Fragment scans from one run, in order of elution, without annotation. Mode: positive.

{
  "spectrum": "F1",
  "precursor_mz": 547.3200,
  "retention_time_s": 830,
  "mz": [303.1165,416.7874,417.3907,433.1808,459.3070,487.3374,489.2993,503.3767,511.4412,512.4612,528.6483,529.4902,530.3830,538.6222],
  "intensity": [7,7,20,7,14,19,11,12,9,11,17,100,47,12]
}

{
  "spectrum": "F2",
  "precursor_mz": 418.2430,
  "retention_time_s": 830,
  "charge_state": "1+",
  "mz": [92.1156,95.0860,123.0807,128.8825,149.0235,161.1931,184.8938,191.1847,222.0394,263.9018,264.0009,360.8392],
  "intensity": [3,4,7,3,62,3,4,4,4,4,4,100]
}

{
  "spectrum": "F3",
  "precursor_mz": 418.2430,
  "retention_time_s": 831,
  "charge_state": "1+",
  "mz": [85.1094,127.1242,149.0546,261.1737,275.1827,289.2122,293.2091,331.3413,359.1186,361.2561,363.2925,383.3946,401.2857,402.2644],
  "intensity": [21,63,5,8,100,6,21,4,8,7,8,4,41,16]
}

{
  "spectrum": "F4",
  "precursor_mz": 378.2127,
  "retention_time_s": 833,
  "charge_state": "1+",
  "mz": [97.0977,98.9670,110.9652,113.0544,115.0600,123.0962,141.1640,157.0560,248.1942,318.1292,343.2656,359.4107,360.2824,361.2181],
  "intensity": [26,63,29,39,33,37,23,53,47,23,20,16,89,100]
}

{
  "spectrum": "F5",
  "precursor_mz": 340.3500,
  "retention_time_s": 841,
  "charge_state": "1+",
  "mz": [242.2527,269.2829,270.3327,284.3517,303.3658,304.3652,305.3571,323.3767],
  "intensity": [3,2,3,2,3,5,47,100]
}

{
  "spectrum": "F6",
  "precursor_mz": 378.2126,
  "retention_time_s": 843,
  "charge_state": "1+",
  "mz": [97.0650,99.0442,101.0584,109.0655,113.0597,115.0753,123.0806,141.0912,265.0283,321.7710,329.9266,335.8305],
  "intensity": [73,100,93,46,43,54,54,86,37,40,39,70]
}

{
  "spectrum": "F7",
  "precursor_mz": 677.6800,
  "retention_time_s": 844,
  "mz": [184.0485,185.0325,321.3937,322.3269,338.4034,339.3883,340.3534,433.3745,547.3171,617.4520,619.5789,659.5001,660.3887],
  "intensity": [16,4,2,3,54,100,47,2,4,5,2,8,4]
}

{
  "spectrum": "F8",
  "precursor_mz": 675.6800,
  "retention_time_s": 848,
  "mz": [98.9099,127.8834,184.0737,185.0770,186.0786,268.0021,303.3038,321.3165,338.3427,375.1256,406.7066,530.2783,534.2509,672.4676],
  "intensity": [5,5,100,33,11,4,7,9,34,5,5,5,4,5]
}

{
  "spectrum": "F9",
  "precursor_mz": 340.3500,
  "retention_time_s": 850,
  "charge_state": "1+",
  "mz": [150.0942,242.2558,270.2847,284.3246,303.3171,305.3115,322.3132,323.3258],
  "intensity": [2,2,2,2,5,47,7,100]
}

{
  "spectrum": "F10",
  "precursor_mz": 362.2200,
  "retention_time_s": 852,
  "mz": [97.0601,99.0274,101.1375,113.1119,115.1561,123.1337,157.0868,181.2292,232.2031,295.2355,302.1797,327.2217,344.1789,345.1929],
  "intensity": [12,14,10,13,10,12,13,5,7,8,9,10,34,100]
}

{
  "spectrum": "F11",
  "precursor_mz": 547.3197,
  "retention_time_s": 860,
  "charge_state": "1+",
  "mz": [210.2135,227.2856,341.3044,417.3079,459.4409,487.3827,489.3044,503.3805,511.3636,512.4222,528.9818,529.6006,530.5244,531.3051],
  "intensity": [100,22,2,9,5,9,6,4,4,7,16,26,78,2]
}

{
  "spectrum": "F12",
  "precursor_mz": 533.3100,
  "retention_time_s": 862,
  "mz": [403.2779,445.1456,457.3880,472.8380,473.4450,474.6700,475.3106,489.3104,497.3036,498.4070,515.3541,516.4286,524.9053,527.7133],
  "intensity": [20,14,9,9,33,8,18,8,14,13,100,41,52,8]
}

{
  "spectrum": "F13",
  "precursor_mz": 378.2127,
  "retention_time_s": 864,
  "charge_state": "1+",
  "mz": [99.1363,113.1272,123.1242,125.1166,155.1940,157.1770,231.2383,248.2827,293.0136,301.0586,318.1974,348.3268,360.4443,361.2998],
  "intensity": [56,37,19,11,12,38,12,38,10,11,19,11,82,100]
}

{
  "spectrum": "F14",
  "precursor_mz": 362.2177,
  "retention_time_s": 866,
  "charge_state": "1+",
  "mz": [95.0500,97.1043,99.0709,101.1008,111.1129,113.1205,115.1333,123.0752,157.1454,181.1318,302.2345,327.2452,344.2506,345.1876],
  "intensity": [9,16,18,8,7,13,9,8,18,8,9,9,29,100]
}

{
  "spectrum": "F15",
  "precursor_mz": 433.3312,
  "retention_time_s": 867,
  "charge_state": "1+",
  "mz": [85.1075,127.1023,141.0862,149.0209,275.0691,289.0791,293.1315,307.2739,373.1435,397.2910,398.3489,415.2685,416.2684,433.3270],
  "intensity": [48,85,81,8,83,97,31,25,11,5,5,40,33,100]
}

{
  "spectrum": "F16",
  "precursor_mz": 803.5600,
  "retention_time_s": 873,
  "mz": [184.0736,185.0774,219.1748,220.1780,221.1811],
  "intensity": [50,5,100,82,18]
}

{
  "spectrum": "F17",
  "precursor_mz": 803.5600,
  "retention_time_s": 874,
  "mz": [184.1054,203.1856,204.1288,219.1349,220.1310,221.1373,561.2935,562.2311,673.3209,729.5204,730.4427,784.6448,785.7476,786.5190],
  "intensity": [3,5,4,100,79,18,4,3,4,6,14,8,26,67]
}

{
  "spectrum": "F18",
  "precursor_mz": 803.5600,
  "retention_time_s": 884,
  "mz": [97.0761,139.0362,160.1436,184.0736,185.0775,195.0999,204.9261,219.1747,220.1788,221.1827,275.1212,353.3500,361.8231,596.7657],
  "intensity": [2,2,2,100,9,3,2,15,14,3,2,2,2,2]
}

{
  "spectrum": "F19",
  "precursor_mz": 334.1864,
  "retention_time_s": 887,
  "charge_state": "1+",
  "mz": [97.1167,99.0426,101.0841,109.1389,113.1512,115.1474,123.0973,148.9873,157.1375,171.0990,215.2025,274.2172,316.2520,317.1387],
  "intensity": [22,17,40,16,16,22,17,18,22,25,16,17,75,100]
}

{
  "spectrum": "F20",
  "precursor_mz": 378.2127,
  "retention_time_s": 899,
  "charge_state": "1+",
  "mz": [97.0551,99.0746,111.1418,113.0631,115.0985,125.1390,157.1599,231.1722,248.0945,290.1585,318.2096,343.2947,360.2544,361.2775],
  "intensity": [54,76,46,41,37,23,48,22,60,17,32,16,76,100]
}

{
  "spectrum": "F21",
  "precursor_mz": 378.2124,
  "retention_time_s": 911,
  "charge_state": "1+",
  "mz": [97.1305,99.0654,101.1387,111.0867,113.1367,115.1501,123.1122,141.1502,157.0899,248.2221,318.2259,343.2379,360.2278,361.2677],
  "intensity": [41,60,25,43,54,43,34,40,52,22,30,20,100,88]
}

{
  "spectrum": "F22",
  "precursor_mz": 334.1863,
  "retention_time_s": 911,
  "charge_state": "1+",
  "mz": [99.0595,101.0027,113.1259,115.1342,123.1028,157.1834,169.1710,171.1755,204.1625,215.2298,274.2841,299.2567,316.3192,317.1839],
  "intensity": [19,20,30,22,20,36,22,22,22,22,18,25,69,100]
}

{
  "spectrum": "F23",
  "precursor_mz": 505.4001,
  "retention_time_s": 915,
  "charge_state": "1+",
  "mz": [375.3229,405.4142,417.3713,429.2492,431.2441,445.3683,447.3004,459.3982,469.4642,470.3399,487.3645,488.3327,496.9451,505.4039],
  "intensity": [5,3,7,3,3,11,6,5,4,3,37,22,5,100]
}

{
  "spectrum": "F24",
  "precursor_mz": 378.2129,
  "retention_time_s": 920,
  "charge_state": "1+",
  "mz": [97.0710,99.1043,101.1084,111.1487,113.1506,123.1445,139.1294,141.1151,157.1069,248.1857,318.1434,343.1969,360.2162,361.1297],
  "intensity": [34,68,17,28,42,29,16,29,33,32,22,15,100,94]
}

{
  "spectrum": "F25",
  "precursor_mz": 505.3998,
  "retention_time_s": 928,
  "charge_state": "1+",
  "mz": [329.0722,333.2268,361.3996,375.1548,405.3611,417.3048,445.2422,447.3236,469.3492,470.3510,487.3445,488.3726,497.0323,505.3965],
  "intensity": [3,3,3,5,3,6,12,8,4,4,37,16,5,100]
}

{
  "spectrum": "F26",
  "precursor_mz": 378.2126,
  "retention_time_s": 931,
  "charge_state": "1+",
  "mz": [95.0959,113.0555,115.1442,137.1501,140.9758,142.1283,157.1511,159.1721,248.2082,318.1653,343.3200,360.2797,361.2010,369.3976],
  "intensity": [29,47,55,25,49,23,51,20,50,23,23,100,85,22]
}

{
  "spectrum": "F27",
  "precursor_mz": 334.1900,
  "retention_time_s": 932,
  "mz": [97.1352,109.1105,115.0633,149.0242,157.1134,167.1312,169.1780,171.1448,215.1198,271.2303,274.2310,299.1835,316.2993,317.2420],
  "intensity": [37,15,35,25,29,21,27,28,29,15,16,30,84,100]
}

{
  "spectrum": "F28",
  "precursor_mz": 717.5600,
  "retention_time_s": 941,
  "mz": [184.0305,587.2903,593.5606,657.4006,699.5701,700.5225,717.5587],
  "intensity": [100,5,7,3,24,6,16]
}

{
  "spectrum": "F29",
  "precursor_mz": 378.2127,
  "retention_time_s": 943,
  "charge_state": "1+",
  "mz": [99.0827,111.0470,113.1197,115.0081,123.1261,137.1588,141.0039,142.1501,157.1313,231.1841,248.0006,343.2122,360.2354,361.2077],
  "intensity": [41,14,32,34,29,14,16,15,39,14,35,17,100,67]
}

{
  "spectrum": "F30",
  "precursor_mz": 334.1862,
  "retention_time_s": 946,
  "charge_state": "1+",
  "mz": [113.1279,115.0961,123.1039,141.1557,149.0858,157.1686,167.1393,169.0816,171.1630,215.0786,274.3128,299.0892,316.3804,317.2022],
  "intensity": [18,31,21,17,18,40,16,43,56,34,23,19,85,100]
}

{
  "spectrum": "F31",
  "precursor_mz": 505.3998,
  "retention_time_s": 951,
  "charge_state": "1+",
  "mz": [299.2483,373.3158,375.3873,391.3098,417.2943,443.3412,445.3258,447.4084,459.2639,461.2499,469.3737,470.3115,487.3579,488.2867],
  "intensity": [7,7,19,14,8,11,24,15,9,7,17,14,100,59]
}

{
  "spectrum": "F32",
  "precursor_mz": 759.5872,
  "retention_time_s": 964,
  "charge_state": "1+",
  "mz": [123.0416,125.0000,167.0797,184.0736,185.0772,281.0500,310.9674,474.4679,524.3182,600.5468,640.4340,654.4326,700.4777,716.5664],
  "intensity": [9,5,5,100,10,5,5,8,7,5,12,7,6,5]
}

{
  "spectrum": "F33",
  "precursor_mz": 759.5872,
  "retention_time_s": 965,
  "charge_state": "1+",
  "mz": [184.0791,281.1211,502.4719,504.1830,619.0544,629.4131,699.5913,700.5091,701.5157,724.6976,729.5406,730.3166,741.6414,742.5044],
  "intensity": [57,49,38,74,85,88,86,74,71,34,62,34,100,51]
}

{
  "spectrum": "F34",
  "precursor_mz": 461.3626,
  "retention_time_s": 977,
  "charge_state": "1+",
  "mz": [85.1097,99.0858,141.1247,149.0246,155.1405,167.0632,289.0869,303.1111,307.2025,321.2619,401.2766,405.1970,443.2158,444.2912],
  "intensity": [42,53,73,5,49,4,100,78,52,35,6,4,32,13]
}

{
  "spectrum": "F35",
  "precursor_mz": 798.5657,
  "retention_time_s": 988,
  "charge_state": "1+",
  "mz": [184.0315,503.2878,650.5167,680.5341,738.6150,739.5727,740.5264,780.6002,781.5848],
  "intensity": [100,6,2,3,5,5,7,2,4]
}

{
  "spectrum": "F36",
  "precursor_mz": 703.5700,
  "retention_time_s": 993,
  "mz": [184.0287,185.0794,186.0558,684.6941,685.6568,703.5703],
  "intensity": [100,27,12,5,14,3]
}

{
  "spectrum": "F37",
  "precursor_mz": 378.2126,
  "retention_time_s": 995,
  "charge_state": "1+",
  "mz": [99.0283,101.1273,111.1067,113.1522,115.0276,123.1485,141.0172,157.1354,171.2117,248.1712,318.2765,343.2895,360.3415,361.1957],
  "intensity": [68,22,22,27,46,28,28,32,21,36,24,34,100,75]
}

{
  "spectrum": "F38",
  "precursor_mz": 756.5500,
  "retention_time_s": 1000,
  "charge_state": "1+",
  "mz": [184.0562,185.0401,186.0369],
  "intensity": [100,24,6]
}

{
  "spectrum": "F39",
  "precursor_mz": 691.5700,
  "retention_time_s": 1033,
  "mz": [184.0736,185.0772,186.0780],
  "intensity": [100,26,11]
}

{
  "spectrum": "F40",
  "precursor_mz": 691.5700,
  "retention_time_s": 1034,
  "mz": [184.0928,185.0588,186.0455,593.7238,672.6689,673.6044],
  "intensity": [100,29,11,2,4,12]
}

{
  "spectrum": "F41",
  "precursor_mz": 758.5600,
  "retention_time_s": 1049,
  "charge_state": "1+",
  "mz": [184.0399,185.0498,186.0175],
  "intensity": [100,23,8]
}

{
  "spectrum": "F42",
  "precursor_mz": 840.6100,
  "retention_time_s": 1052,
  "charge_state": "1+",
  "mz": [184.1292,502.5009,524.3897,579.3460,627.6899,655.5114,657.5637,781.5530,782.6434,802.7236,803.7281,822.8290,823.6534,828.1751],
  "intensity": [9,5,6,5,6,18,16,100,46,69,25,12,4,4]
}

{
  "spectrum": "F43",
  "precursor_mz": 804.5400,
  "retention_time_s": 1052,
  "mz": [146.9821,147.9853,184.0736,313.2746,597.4880,598.4922,599.4953,619.4706,620.4741,621.4771,743.4622,744.4665,745.4711,804.5437],
  "intensity": [32,2,6,2,2,13,5,17,100,37,3,41,19,10]
}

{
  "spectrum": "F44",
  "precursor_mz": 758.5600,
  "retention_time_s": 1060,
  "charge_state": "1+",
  "mz": [184.0793,185.0681,186.0582],
  "intensity": [100,22,7]
}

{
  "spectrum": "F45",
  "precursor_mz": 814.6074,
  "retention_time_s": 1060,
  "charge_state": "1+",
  "mz": [502.4500,503.4256,504.3510,524.4020,629.6399,662.7632,672.7860,673.6854,674.4195,675.0907,754.5641,755.7043,756.6176],
  "intensity": [9,3,3,2,7,2,7,18,2,3,3,4,100]
}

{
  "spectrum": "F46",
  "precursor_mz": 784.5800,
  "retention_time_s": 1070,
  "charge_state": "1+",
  "mz": [184.1002,185.0571,186.0680],
  "intensity": [100,18,4]
}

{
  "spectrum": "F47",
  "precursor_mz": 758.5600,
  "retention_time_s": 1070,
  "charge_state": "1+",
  "mz": [184.0612,185.0521,186.0556],
  "intensity": [100,27,7]
}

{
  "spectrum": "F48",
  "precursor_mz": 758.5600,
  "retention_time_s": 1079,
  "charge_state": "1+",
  "mz": [184.0317,185.0437,186.0422],
  "intensity": [100,22,6]
}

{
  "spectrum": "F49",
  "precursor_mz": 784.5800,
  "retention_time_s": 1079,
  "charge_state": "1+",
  "mz": [184.0341,185.0361,186.0670,724.5569,725.5560],
  "intensity": [100,17,3,8,8]
}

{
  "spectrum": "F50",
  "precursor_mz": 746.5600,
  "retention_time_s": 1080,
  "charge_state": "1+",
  "mz": [184.0652,185.0064,186.0435,621.5064,622.5777],
  "intensity": [100,19,5,4,5]
}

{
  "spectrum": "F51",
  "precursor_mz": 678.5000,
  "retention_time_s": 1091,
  "mz": [184.0734,209.1901,535.4720,536.4759,537.4785,678.4946],
  "intensity": [13,3,12,14,100,4]
}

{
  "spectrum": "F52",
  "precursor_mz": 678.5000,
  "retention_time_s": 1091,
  "mz": [535.5339,536.5651,537.4861,678.5038],
  "intensity": [12,15,100,2]
}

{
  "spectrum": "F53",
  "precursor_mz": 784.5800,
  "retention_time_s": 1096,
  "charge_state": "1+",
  "mz": [184.0576,185.0424,186.0477],
  "intensity": [100,16,2]
}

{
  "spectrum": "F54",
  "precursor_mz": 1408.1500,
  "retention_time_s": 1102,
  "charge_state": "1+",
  "mz": [685.6483,686.6567,703.7280,704.6658,705.6237,717.6526,718.6770,886.7572,887.7417,888.7085],
  "intensity": [2,2,97,100,18,4,4,66,87,19]
}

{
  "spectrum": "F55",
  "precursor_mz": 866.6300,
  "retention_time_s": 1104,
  "mz": [806.6705,807.7408,808.7325,828.8260,829.8196,848.6233,849.5111],
  "intensity": [4,15,100,15,4,8,2]
}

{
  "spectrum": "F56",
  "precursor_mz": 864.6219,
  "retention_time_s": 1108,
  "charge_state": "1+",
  "mz": [732.6114,733.6821,806.6154,846.7720],
  "intensity": [11,35,100,12]
}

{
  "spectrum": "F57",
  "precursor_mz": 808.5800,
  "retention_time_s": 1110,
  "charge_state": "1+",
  "mz": [184.0681,185.0462,186.0582],
  "intensity": [100,13,2]
}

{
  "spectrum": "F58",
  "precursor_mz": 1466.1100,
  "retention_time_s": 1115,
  "mz": [732.6863,733.6700,734.6310,746.7163,747.7006,748.7118,915.7864,916.7668,917.8000,1407.2225],
  "intensity": [66,100,50,11,16,8,4,6,4,4]
}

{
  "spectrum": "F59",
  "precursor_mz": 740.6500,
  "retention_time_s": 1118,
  "mz": [184.0744,185.0613,186.0674,599.5695,681.5774,710.8331,722.7643,723.5632],
  "intensity": [100,25,8,17,2,5,15,3]
}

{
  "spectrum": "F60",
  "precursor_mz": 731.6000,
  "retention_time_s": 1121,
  "mz": [125.0001,184.0735,185.0771,186.0778],
  "intensity": [3,100,26,11]
}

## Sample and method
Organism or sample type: Homo sapiens
Acquired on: LTQ Velos ETD
This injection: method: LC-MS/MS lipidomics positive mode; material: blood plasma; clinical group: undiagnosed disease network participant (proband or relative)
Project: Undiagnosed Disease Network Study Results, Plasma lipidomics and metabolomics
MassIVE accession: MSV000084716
